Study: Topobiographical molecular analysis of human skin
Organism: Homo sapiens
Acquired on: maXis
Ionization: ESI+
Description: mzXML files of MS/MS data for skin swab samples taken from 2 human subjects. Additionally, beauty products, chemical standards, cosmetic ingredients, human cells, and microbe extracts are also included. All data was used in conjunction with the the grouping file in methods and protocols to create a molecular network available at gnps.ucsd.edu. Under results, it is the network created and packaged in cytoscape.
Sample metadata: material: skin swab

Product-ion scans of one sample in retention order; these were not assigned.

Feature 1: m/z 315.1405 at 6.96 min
[105.0056,7]
[105.0353,68]
[106.0371,8]
[139.0112,7]
[140.0705,8]
[149.0596,100]
[149.0877,9]
[150.0634,6]
[154.1236,7]
[203.0178,8]
[230.2147,7]
[263.2417,6]
[267.2654,7]
[268.1699,9]
[271.2361,8]
[279.2367,7]
[285.1642,7]
[295.1556,7]

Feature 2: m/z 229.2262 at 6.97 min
[93.0710,17]
[95.0847,38]
[97.0653,18]
[103.0747,63]
[107.0851,34]
[109.0993,18]
[111.0813,28]
[111.1161,34]
[112.1195,17]
[117.0904,100]
[118.0956,16]
[120.9611,18]
[125.1019,18]
[125.1340,17]
[131.1070,40]
[132.1745,16]
[135.1169,31]
[139.1137,34]
[144.1570,16]
[149.0599,31]
[153.1246,18]
[159.1365,25]
[163.1459,27]
[171.1426,27]
[173.1535,56]
[181.1566,18]
[191.1795,32]
[192.1833,18]

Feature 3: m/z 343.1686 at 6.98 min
[105.0328,72]
[106.0372,5]
[127.9928,5]
[132.1003,11]
[133.1043,6]
[163.0751,100]
[164.0800,25]
[165.0804,6]
[201.0197,5]
[202.0302,5]
[229.0606,5]
[239.1422,5]
[285.1340,11]
[302.1551,6]
[307.2607,5]
[321.1609,6]
[327.2024,6]

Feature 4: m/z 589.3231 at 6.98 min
[129.9732,32]
[142.9374,43]
[188.0087,41]
[195.0598,41]
[229.2162,46]
[243.1190,41]
[267.1605,47]
[275.1998,36]
[279.2188,39]
[281.1192,49]
[282.1271,79]
[285.1746,74]
[286.1716,46]
[299.1212,37]
[303.1842,40]
[333.2381,45]
[337.1034,65]
[338.1073,37]
[371.2969,52]
[380.3055,51]
[380.8005,37]
[469.3426,43]
[486.3527,34]
[509.3420,61]
[546.3566,52]
[551.3608,72]
[569.3718,100]
[586.3648,39]

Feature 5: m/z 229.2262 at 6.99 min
[95.0850,69]
[98.1075,35]
[99.0828,40]
[101.0607,38]
[103.0756,94]
[109.0985,74]
[117.0915,56]
[121.1032,43]
[123.1181,51]
[129.0861,35]
[131.1077,69]
[135.1146,69]
[135.1375,38]
[139.1126,54]
[145.1259,60]
[149.0599,99]
[149.1332,85]
[150.0652,40]
[151.1145,40]
[151.1472,47]
[153.1283,47]
[163.1447,35]
[163.9413,44]
[173.1514,100]
[174.1681,37]
[187.1740,49]
[197.0141,37]
[207.0493,38]

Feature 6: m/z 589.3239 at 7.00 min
[131.9871,52]
[147.9899,59]
[172.1455,61]
[183.9937,57]
[230.0155,55]
[245.1415,61]
[257.1845,61]
[279.1689,70]
[280.2563,55]
[282.1870,52]
[309.1946,52]
[317.1893,55]
[342.1240,52]
[364.9987,57]
[371.0867,52]
[389.3351,61]
[398.3476,59]
[429.2812,55]
[469.3479,64]
[546.3525,100]
[551.3607,73]
[552.3597,77]
[568.4432,64]
[569.3664,80]
[569.4250,64]
[570.3759,70]
[582.7111,55]
[586.2924,55]

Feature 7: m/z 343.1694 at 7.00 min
[105.0325,43]
[105.0708,5]
[109.0994,4]
[153.1377,4]
[163.0749,100]
[164.0794,11]
[165.0829,5]
[169.1248,4]
[171.1322,4]
[201.1409,5]
[215.0271,4]
[251.0828,6]
[251.2355,4]
[279.2387,4]
[280.2297,6]
[282.1302,5]
[285.1776,4]
[289.7219,5]
[301.1382,3]
[307.2537,4]
[309.2016,4]
[332.6647,4]

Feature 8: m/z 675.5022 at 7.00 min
[122.0812,4]
[133.0840,7]
[141.0920,4]
[149.0580,4]
[155.0964,4]
[157.1025,4]
[163.0741,8]
[164.0818,5]
[177.1135,4]
[177.1592,4]
[191.1390,4]
[199.1240,5]
[270.1598,4]
[298.1933,4]
[305.1487,4]
[319.9255,4]
[335.2191,4]
[337.1053,56]
[338.1116,8]
[343.1449,5]
[347.1775,5]
[365.1352,100]
[366.1395,14]
[367.1557,4]
[379.2630,5]
[490.2763,4]
[498.2421,4]
[584.4307,4]

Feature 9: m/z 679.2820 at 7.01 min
[105.0341,5]
[134.0902,3]
[151.1487,3]
[254.1483,3]
[337.1049,50]
[338.1013,20]
[339.1078,5]
[365.0861,4]
[365.1353,100]
[366.1416,31]
[367.1364,4]
[374.7653,3]
[500.8063,3]
[510.1135,3]
[636.4042,3]
[667.9713,3]
[669.9461,4]
[676.0587,3]

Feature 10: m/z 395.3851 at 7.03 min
[95.0864,10]
[109.0998,8]
[117.0697,11]
[119.0843,9]
[131.0848,11]
[133.0852,26]
[133.0991,20]
[135.1144,11]
[145.1006,29]
[147.1153,15]
[157.1017,14]
[159.1180,19]
[173.1332,12]
[185.1308,10]
[187.1473,10]
[195.1225,100]
[196.1242,9]
[199.1495,13]
[213.1608,9]
[215.1789,9]
[241.1978,9]
[247.2373,9]
[255.2097,15]
[275.2739,17]
[289.2899,12]
[377.3258,82]
[378.3311,21]
[393.3478,12]

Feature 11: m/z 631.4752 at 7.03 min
[102.0720,3]
[120.0749,4]
[133.0855,8]
[141.1669,3]
[144.0758,5]
[177.1106,5]
[254.1388,3]
[261.1093,21]
[262.1132,4]
[287.0941,5]
[337.1057,10]
[338.1071,5]
[385.1616,6]
[409.0463,3]
[409.1257,16]
[410.1285,7]
[410.2738,3]
[507.1953,11]
[508.2029,7]
[509.2023,3]
[510.2752,3]
[579.4041,4]
[622.9368,7]
[623.4420,8]
[629.2345,100]
[629.4048,4]
[629.4374,5]

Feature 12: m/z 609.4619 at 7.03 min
[124.0798,20]
[133.0863,74]
[134.0930,16]
[141.1622,16]
[155.0977,16]
[163.0794,41]
[177.1072,24]
[197.1313,16]
[199.1426,16]
[205.0200,17]
[221.1135,34]
[276.1473,17]
[305.7534,18]
[365.1311,18]
[368.1471,22]
[369.1316,18]
[395.3685,52]
[396.3729,24]
[526.4304,34]
[527.4338,16]
[531.3843,100]
[532.3922,24]
[533.4030,20]
[574.5372,16]
[600.9232,57]
[601.4245,53]
[601.9302,22]
[603.9025,23]

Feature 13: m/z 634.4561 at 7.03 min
[103.0748,10]
[122.1032,12]
[133.0876,16]
[168.1153,13]
[177.1155,19]
[178.1292,11]
[199.1269,13]
[236.0833,11]
[286.2902,11]
[308.1082,11]
[309.2226,11]
[325.1969,11]
[337.1079,34]
[357.7001,11]
[365.1338,16]
[395.3729,11]
[408.0697,11]
[553.4331,11]
[558.3435,11]
[601.4297,11]
[622.9349,25]
[623.4518,15]
[630.5120,12]
[631.2401,24]
[631.4460,100]
[631.9536,83]
[632.2644,11]
[632.4531,50]

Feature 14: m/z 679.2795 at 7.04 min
[147.1027,3]
[283.1096,3]
[337.1060,49]
[338.1067,11]
[339.1101,4]
[365.1353,100]
[366.1375,27]
[367.1472,4]
[557.3946,9]
[631.4231,4]
[677.3521,17]

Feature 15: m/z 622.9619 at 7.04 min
[105.0337,28]
[116.0800,7]
[124.0842,7]
[126.0990,9]
[133.0859,14]
[149.0561,7]
[161.0447,7]
[163.0750,100]
[164.0767,12]
[203.1453,7]
[221.1161,23]
[221.1641,8]
[222.1189,17]
[273.1026,7]
[277.1130,8]
[305.3189,8]
[311.2579,7]
[337.1004,19]
[365.1320,15]
[366.1413,11]
[369.1292,20]
[370.1403,9]
[505.3599,10]
[607.2524,25]
[608.2595,21]
[621.3502,12]
[621.3915,14]
[621.4396,10]

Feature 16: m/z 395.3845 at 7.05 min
[91.0550,19]
[105.0698,48]
[109.1025,30]
[117.0698,28]
[131.0835,30]
[133.1008,59]
[135.1160,16]
[145.1004,70]
[147.1158,31]
[149.1312,20]
[157.1020,24]
[159.1165,64]
[163.1471,16]
[173.1326,36]
[185.1312,20]
[187.1489,36]
[195.1223,100]
[196.1259,20]
[199.1463,25]
[213.1654,20]
[227.1815,17]
[241.1932,41]
[247.2428,16]
[255.2095,24]
[275.2704,25]
[377.3241,73]
[378.3308,20]
[380.3257,22]

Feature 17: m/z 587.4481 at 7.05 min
[102.0655,22]
[117.0935,28]
[133.0850,59]
[177.1169,33]
[205.0485,21]
[227.0908,20]
[230.1725,19]
[261.1204,19]
[275.2196,20]
[276.1506,19]
[331.1760,19]
[333.1860,27]
[349.7721,27]
[420.2535,19]
[435.2177,34]
[545.1866,18]
[554.3384,20]
[567.3536,30]
[578.9136,51]
[579.4196,100]
[579.9132,46]
[581.3874,39]
[582.3859,18]
[584.4858,20]
[585.9364,20]

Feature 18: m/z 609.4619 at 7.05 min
[76.0359,17]
[133.0851,32]
[163.0779,26]
[164.0793,35]
[177.1095,26]
[195.1292,23]
[199.1489,20]
[221.1158,19]
[267.1569,24]
[273.1388,18]
[294.1862,20]
[337.1953,18]
[366.1414,29]
[369.1245,22]
[395.3684,100]
[396.3746,35]
[397.2690,19]
[462.8205,18]
[531.3843,99]
[532.3893,21]
[567.3630,18]
[578.3373,22]
[579.4053,37]
[600.9228,39]
[601.4202,29]
[601.9390,40]
[603.9091,20]
[607.4328,18]

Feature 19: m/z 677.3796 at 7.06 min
[96.0895,3]
[142.0898,4]
[149.0610,4]
[163.0744,3]
[195.0667,4]
[239.0935,3]
[242.0939,4]
[246.1326,3]
[269.7155,3]
[337.1057,43]
[338.1071,17]
[363.2458,3]
[365.1358,100]
[366.1392,23]
[367.1429,9]
[375.1542,3]
[557.4001,14]
[558.3853,5]
[576.4130,4]
[631.3890,3]
[674.5036,4]
[674.5500,3]

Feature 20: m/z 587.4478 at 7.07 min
[117.0962,18]
[133.0858,18]
[141.1173,18]
[168.1049,21]
[221.1374,32]
[277.1393,19]
[282.2003,18]
[301.1672,19]
[305.7440,19]
[326.0180,20]
[345.9669,18]
[372.2903,21]
[391.1929,18]
[396.2747,19]
[399.2767,21]
[411.3672,30]
[430.2622,20]
[468.2903,18]
[480.7851,23]
[505.7978,18]
[506.3256,21]
[578.9088,100]
[579.4111,62]
[581.3774,19]
[581.8873,35]
[584.4757,34]
[584.6517,19]
[585.8976,20]

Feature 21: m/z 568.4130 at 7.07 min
[102.0719,6]
[133.0880,29]
[177.1077,5]
[188.1052,5]
[289.1581,6]
[308.2268,5]
[328.2765,5]
[329.3077,8]
[375.1909,7]
[377.2143,5]
[421.2402,8]
[450.2661,8]
[458.7893,9]
[482.2698,5]
[556.8943,29]
[557.3995,22]
[557.8925,14]
[558.3961,6]
[559.3069,5]
[559.3735,21]
[559.8802,14]
[565.4110,85]
[565.5267,6]
[565.7914,5]
[565.9114,100]
[566.4127,66]

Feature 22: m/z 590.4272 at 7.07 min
[124.1218,19]
[133.0864,19]
[144.0710,15]
[177.1115,17]
[265.1425,16]
[285.3018,14]
[295.0769,15]
[296.1880,14]
[337.0987,35]
[340.3608,15]
[411.3650,22]
[412.3572,18]
[452.5474,15]
[465.1845,14]
[472.2962,17]
[542.3487,23]
[565.3270,15]
[575.5192,15]
[578.9067,17]
[579.4439,15]
[579.9144,23]
[580.4141,15]
[581.8777,18]
[582.3654,16]
[587.4264,100]
[587.9274,98]
[588.4294,47]
[588.9229,25]

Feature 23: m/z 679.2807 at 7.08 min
[177.1088,3]
[337.1025,46]
[338.1044,9]
[365.1359,100]
[366.1405,21]
[557.3966,5]
[677.3604,3]

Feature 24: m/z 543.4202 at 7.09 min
[124.0782,12]
[133.0881,20]
[177.1131,9]
[186.1250,5]
[197.2268,7]
[230.1615,5]
[232.1323,4]
[239.1521,5]
[289.1676,9]
[301.2119,4]
[327.7614,4]
[329.2925,7]
[330.3186,5]
[337.1045,17]
[371.7915,6]
[421.2564,4]
[509.9986,7]
[525.2939,6]
[526.3699,6]
[534.8835,100]
[535.3860,58]
[535.8808,26]
[535.9340,5]
[536.3878,11]
[537.3590,22]
[537.8588,11]
[538.3564,8]
[541.4566,6]

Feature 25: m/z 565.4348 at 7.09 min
[102.0658,33]
[117.0868,32]
[131.0726,31]
[133.0863,31]
[146.0920,33]
[161.0774,32]
[167.0675,31]
[177.1165,44]
[185.0118,33]
[305.7531,31]
[307.1585,32]
[361.7274,36]
[363.3402,31]
[378.2141,31]
[395.2618,31]
[405.2344,33]
[407.0617,31]
[427.2605,33]
[428.2722,33]
[460.2954,33]
[472.3478,32]
[501.4825,37]
[556.9000,89]
[557.4027,100]
[557.9014,51]
[559.3788,44]
[562.3344,36]
[563.3752,41]

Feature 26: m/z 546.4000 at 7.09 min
[133.0851,21]
[177.1125,8]
[221.1357,13]
[241.2544,7]
[243.1498,8]
[285.2871,6]
[309.1935,5]
[327.7650,6]
[334.1931,5]
[337.1033,25]
[338.1016,6]
[372.2863,6]
[377.2098,6]
[439.2512,6]
[446.2834,5]
[450.2692,7]
[526.3796,7]
[534.8831,45]
[535.3843,41]
[535.8839,8]
[536.3897,7]
[537.3594,27]
[537.8629,22]
[538.3587,11]
[543.3955,90]
[543.8980,100]
[544.3957,40]
[544.8986,13]

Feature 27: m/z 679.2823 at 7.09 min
[291.0567,4]
[337.1046,59]
[338.1082,8]
[365.1357,100]
[366.1364,34]
[545.3718,3]
[625.4310,3]
[677.3455,6]

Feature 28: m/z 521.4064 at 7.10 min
[102.0675,5]
[115.0753,4]
[117.0890,5]
[124.0781,6]
[125.1317,4]
[133.0855,15]
[144.0746,4]
[232.1264,5]
[252.1703,5]
[265.1656,4]
[308.2308,4]
[327.7638,4]
[352.2581,5]
[377.2056,4]
[406.2483,6]
[414.7612,6]
[415.2595,6]
[417.7543,5]
[512.8688,100]
[513.0500,4]
[513.3712,43]
[513.8753,19]
[514.3701,4]
[515.3486,29]
[515.8506,16]
[516.3539,5]
[519.3312,4]
[519.8506,4]

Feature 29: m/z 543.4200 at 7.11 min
[124.0797,19]
[133.0866,25]
[177.1133,34]
[285.1238,16]
[285.2763,25]
[289.1602,27]
[306.0732,15]
[307.2601,20]
[334.1932,23]
[337.1006,21]
[378.2230,15]
[396.0055,15]
[425.4131,15]
[495.4054,16]
[501.3046,15]
[512.8519,18]
[534.8847,100]
[535.2501,15]
[535.3827,52]
[535.8023,15]
[535.9449,16]
[536.5113,21]
[537.3668,21]
[537.8598,80]
[538.3641,15]
[540.4236,16]
[540.8864,15]
[541.2933,18]

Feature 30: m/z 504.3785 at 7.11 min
[124.0775,12]
[125.0939,9]
[133.0858,19]
[142.0826,8]
[177.1125,11]
[178.1158,10]
[221.1364,15]
[232.1238,10]
[243.1510,11]
[258.1717,9]
[265.1648,8]
[285.2793,14]
[299.1932,8]
[359.2573,7]
[395.2315,10]
[395.7220,10]
[406.2487,11]
[406.7650,9]
[421.1937,18]
[429.2911,8]
[439.2141,8]
[493.3311,46]
[493.8352,28]
[494.3350,13]
[494.8290,19]
[501.8524,100]
[502.3498,68]
[502.8511,27]

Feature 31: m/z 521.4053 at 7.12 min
[113.0600,14]
[131.0726,12]
[133.0852,31]
[159.1126,12]
[166.0898,13]
[177.1133,12]
[210.1133,13]
[254.1419,13]
[282.0299,14]
[285.2850,13]
[329.3113,12]
[337.1076,12]
[371.7833,12]
[374.2841,12]
[406.7451,13]
[417.2423,14]
[429.2893,13]
[487.8094,12]
[490.8568,12]
[512.8693,100]
[513.3731,95]
[513.8602,31]
[513.9047,15]
[514.3698,35]
[514.8773,13]
[515.3558,45]
[515.8469,23]
[518.3511,14]

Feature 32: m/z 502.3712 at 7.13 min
[124.0775,7]
[127.1506,8]
[133.0848,29]
[177.1126,12]
[221.1408,7]
[243.1557,8]
[254.1431,9]
[276.1518,8]
[285.2800,11]
[328.2651,7]
[333.1846,11]
[374.2672,11]
[377.2132,15]
[384.7316,10]
[392.7392,8]
[395.2287,7]
[421.1979,16]
[479.3069,8]
[490.8574,87]
[491.3579,72]
[491.8600,25]
[492.3563,13]
[493.3334,69]
[493.8368,39]
[494.3337,10]
[499.3712,100]
[499.8695,65]
[500.3700,39]

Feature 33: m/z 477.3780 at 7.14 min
[102.0654,5]
[133.0870,12]
[177.1129,4]
[221.1406,4]
[232.1298,4]
[241.2520,3]
[276.1536,4]
[285.2791,5]
[328.2609,4]
[329.3025,5]
[333.1909,4]
[352.2583,4]
[362.2130,5]
[370.7350,12]
[371.7419,3]
[373.2094,4]
[373.7128,4]
[421.2484,6]
[449.8148,4]
[459.3214,4]
[460.3285,16]
[468.8438,100]
[469.3449,58]
[469.8467,17]
[470.3474,5]
[471.3224,47]
[471.8240,26]
[472.3232,7]

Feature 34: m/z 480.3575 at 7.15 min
[133.0849,29]
[177.1172,11]
[210.1133,10]
[221.1387,17]
[265.1586,9]
[276.1586,14]
[285.2790,9]
[286.2108,12]
[289.1678,10]
[298.1735,10]
[362.2297,24]
[362.7148,9]
[370.7348,19]
[373.2074,15]
[375.2015,11]
[437.2291,10]
[449.3088,10]
[460.3300,10]
[460.8281,9]
[468.8428,68]
[469.3435,73]
[469.8463,19]
[471.3204,100]
[471.8210,47]
[472.3229,24]
[477.3567,38]
[477.8563,44]
[478.3645,27]

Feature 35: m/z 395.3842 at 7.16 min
[105.0697,29]
[107.0846,14]
[109.1005,14]
[111.1154,15]
[117.0714,14]
[119.0856,15]
[129.0706,13]
[130.0784,17]
[131.0862,31]
[133.1008,38]
[142.0767,14]
[145.1001,100]
[147.1163,33]
[157.1003,18]
[159.1161,70]
[161.1322,16]
[173.1297,26]
[187.1479,14]
[199.1509,26]
[213.1653,19]
[215.1794,15]
[227.1783,25]
[241.1929,42]
[255.2088,31]
[275.2745,16]
[283.2428,14]
[289.2898,18]
[301.2891,17]

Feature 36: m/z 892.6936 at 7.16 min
[133.0865,22]
[153.0762,12]
[158.0884,15]
[177.1133,25]
[249.1362,12]
[253.1855,12]
[257.1813,13]
[265.1637,22]
[271.1018,14]
[285.2852,24]
[309.1870,13]
[315.2304,12]
[329.3165,12]
[337.1112,15]
[373.3269,13]
[398.2563,23]
[485.3050,13]
[505.3999,13]
[538.4983,15]
[602.1416,13]
[635.3374,19]
[656.5247,13]
[793.0700,14]
[875.6247,100]
[876.6384,35]
[877.6219,21]
[889.5492,18]
[890.5274,21]

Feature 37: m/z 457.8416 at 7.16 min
[102.0668,9]
[117.0912,6]
[133.0855,20]
[166.0914,9]
[177.1112,10]
[188.1014,7]
[197.2318,8]
[210.1145,12]
[221.1396,13]
[232.1283,7]
[243.1461,10]
[245.2255,7]
[285.2801,6]
[340.2078,12]
[348.7203,18]
[351.1991,22]
[351.7032,10]
[438.8216,8]
[446.8326,54]
[447.3310,60]
[447.8358,16]
[448.3362,11]
[449.3098,100]
[449.8103,56]
[450.3065,14]
[450.8127,7]
[455.3457,29]
[455.8451,27]

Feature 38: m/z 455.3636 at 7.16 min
[125.1318,4]
[133.0859,8]
[177.1102,12]
[199.1228,4]
[232.1324,3]
[276.1538,5]
[285.2751,5]
[296.6963,4]
[327.7639,5]
[340.2094,12]
[340.7043,5]
[348.7216,4]
[349.2262,7]
[351.1992,14]
[351.7045,10]
[424.8089,4]
[438.3206,4]
[439.8090,6]
[446.8316,100]
[447.3318,38]
[447.8340,6]
[448.3404,5]
[449.3109,38]
[449.8118,10]
[450.3133,5]
[453.2889,4]

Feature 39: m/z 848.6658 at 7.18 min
[89.0600,6]
[97.1007,10]
[117.0882,8]
[133.0865,43]
[146.0923,7]
[175.0968,11]
[177.1114,32]
[198.2244,7]
[221.1360,10]
[265.1597,17]
[266.1660,15]
[285.2760,19]
[286.2850,7]
[309.1859,10]
[329.3057,26]
[331.3097,8]
[353.2175,10]
[397.3838,7]
[397.9230,7]
[529.3462,9]
[553.2338,9]
[635.3947,8]
[800.4808,7]
[807.9967,12]
[831.6077,100]
[832.6024,48]
[833.6153,10]
[845.5093,16]

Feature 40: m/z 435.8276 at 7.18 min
[133.0847,9]
[155.1013,6]
[177.1128,8]
[188.1049,6]
[210.1158,24]
[221.1346,9]
[232.1263,10]
[254.1441,9]
[265.1566,8]
[277.1625,6]
[318.1946,14]
[329.1831,25]
[329.6824,11]
[340.2119,5]
[340.7131,5]
[377.2126,13]
[413.2669,9]
[415.2465,7]
[421.2472,7]
[424.8183,17]
[425.0155,6]
[425.3196,24]
[425.8199,32]
[426.3056,6]
[427.2947,100]
[427.7965,40]
[433.8429,8]

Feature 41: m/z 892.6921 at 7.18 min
[95.0553,44]
[133.0914,46]
[137.0931,35]
[171.1166,43]
[177.1169,37]
[206.0005,35]
[315.1069,41]
[325.2753,35]
[329.3113,46]
[380.9609,39]
[400.1155,39]
[415.2789,50]
[423.2260,35]
[429.2523,35]
[440.1093,43]
[493.5971,46]
[505.3999,35]
[529.3096,46]
[593.3330,43]
[656.4228,35]
[684.8397,52]
[875.6497,100]
[888.6281,37]
[889.5399,54]
[890.5199,39]
[890.7098,37]
[890.8403,35]
[890.9205,37]

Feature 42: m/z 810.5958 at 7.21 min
[117.0912,23]
[119.0898,15]
[163.0696,17]
[173.1042,15]
[175.0955,21]
[181.0147,16]
[205.0655,16]
[231.1568,16]
[263.1658,20]
[267.0378,16]
[269.1736,23]
[305.1798,16]
[391.1850,23]
[440.2177,16]
[452.2217,22]
[481.2965,17]
[483.3445,25]
[529.2500,17]
[549.2748,17]
[559.8195,17]
[653.4458,16]
[699.9865,18]
[766.7059,16]
[791.5726,19]
[801.1143,16]
[806.6135,100]
[807.6153,58]
[808.6093,19]

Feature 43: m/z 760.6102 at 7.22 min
[89.0618,6]
[111.1190,5]
[117.0923,11]
[133.0860,31]
[154.0766,7]
[175.0976,15]
[177.1105,23]
[187.1138,6]
[207.0348,6]
[221.1331,15]
[265.1610,16]
[285.2743,14]
[309.1928,8]
[329.3088,13]
[353.2117,7]
[397.2531,6]
[398.2521,7]
[484.3489,6]
[503.3058,10]
[523.4093,7]
[547.3315,10]
[548.3457,9]
[567.4589,11]
[655.4918,7]
[743.5498,100]
[744.5541,66]
[745.5569,24]
[757.5467,6]

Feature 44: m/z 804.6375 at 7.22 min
[133.0857,45]
[177.1126,53]
[179.0883,26]
[221.1412,24]
[222.1586,24]
[245.8797,21]
[263.9599,19]
[279.1621,19]
[285.2775,19]
[286.2832,21]
[293.1769,38]
[294.1768,31]
[295.1861,19]
[307.2605,19]
[311.1840,35]
[329.2081,21]
[337.1016,21]
[353.2101,20]
[354.2747,25]
[402.1623,21]
[462.3411,19]
[523.4109,20]
[547.3938,23]
[739.7271,20]
[787.5727,100]
[788.5891,64]
[789.5722,40]
[802.5837,20]

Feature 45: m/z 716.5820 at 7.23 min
[117.0883,7]
[133.0847,22]
[161.1254,7]
[175.0966,10]
[177.1127,29]
[197.2214,6]
[221.1395,10]
[241.2546,11]
[265.1628,19]
[277.2187,6]
[285.2764,25]
[309.1866,10]
[311.2151,7]
[327.1977,6]
[329.3093,12]
[337.0928,6]
[353.2179,10]
[415.2586,10]
[435.3681,6]
[503.3026,18]
[549.4379,7]
[612.4656,6]
[656.5040,6]
[699.5259,100]
[700.5261,57]
[701.5278,20]
[713.9647,7]
[714.4388,7]

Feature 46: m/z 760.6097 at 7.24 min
[110.9681,12]
[127.1503,12]
[131.0840,11]
[133.0838,24]
[177.1117,21]
[209.0481,14]
[285.1640,13]
[285.2815,20]
[305.0963,14]
[309.1933,19]
[327.1965,12]
[329.1849,13]
[329.3012,24]
[353.2264,23]
[397.2354,19]
[403.2556,15]
[428.1447,12]
[491.8975,12]
[500.8060,12]
[509.6731,15]
[547.3330,18]
[636.8904,12]
[743.5500,100]
[744.5521,67]
[745.5552,22]
[756.8821,14]
[757.4548,15]
[758.7065,12]

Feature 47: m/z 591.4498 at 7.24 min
[157.0995,4]
[411.3612,100]
[412.3653,34]
[413.3657,9]
[429.3692,5]
[430.3760,3]

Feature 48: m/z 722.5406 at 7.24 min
[99.1343,31]
[105.0340,62]
[133.0881,36]
[204.9915,30]
[213.1040,27]
[216.0632,28]
[243.0909,54]
[247.0847,34]
[307.2663,38]
[309.1944,35]
[332.2947,28]
[337.7429,28]
[338.1084,28]
[365.1200,34]
[381.1160,43]
[401.1859,31]
[405.2625,30]
[505.3182,35]
[507.2725,30]
[525.2867,31]
[580.3660,28]
[581.8663,28]
[671.4390,28]
[700.5282,30]
[702.5349,51]
[718.5503,100]
[719.5627,55]
[720.5660,31]

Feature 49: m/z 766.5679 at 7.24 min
[107.0797,73]
[119.0855,67]
[123.1180,67]
[141.1314,70]
[161.0951,64]
[169.1609,82]
[215.1436,85]
[218.9753,73]
[278.0934,61]
[283.1396,70]
[288.1197,70]
[295.0938,61]
[296.1639,67]
[299.0596,67]
[300.0501,100]
[337.1034,61]
[365.1580,79]
[366.1313,64]
[377.2017,82]
[395.2975,61]
[406.7169,73]
[449.3171,64]
[457.7777,85]
[524.8585,73]
[585.8589,67]
[670.6664,76]
[762.6000,73]
[764.5975,82]

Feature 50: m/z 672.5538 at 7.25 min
[117.0909,3]
[133.0875,13]
[163.0731,5]
[177.1107,13]
[178.1196,3]
[197.2261,4]
[221.1357,13]
[241.2535,4]
[265.1627,6]
[279.1156,3]
[285.2798,14]
[309.1929,5]
[329.3032,18]
[343.1508,5]
[371.2275,4]
[393.1577,3]
[398.2463,4]
[415.2532,4]
[417.4007,3]
[459.2795,7]
[460.2888,4]
[479.3989,3]
[523.4271,4]
[611.4871,4]
[612.4709,6]
[655.4988,100]
[656.5002,52]
[657.5056,7]

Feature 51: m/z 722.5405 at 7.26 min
[153.1204,38]
[165.1277,38]
[177.1141,42]
[215.0911,42]
[243.0321,40]
[255.2302,38]
[263.7855,52]
[268.9811,44]
[283.2467,40]
[283.2768,44]
[287.1418,40]
[319.2535,46]
[346.2480,40]
[355.0986,40]
[435.2256,40]
[437.3978,42]
[451.2328,40]
[452.1540,40]
[573.4840,40]
[590.4014,40]
[603.3863,40]
[612.5052,42]
[625.1827,40]
[642.4677,44]
[702.5443,50]
[707.9579,40]
[718.5513,100]
[719.5601,60]
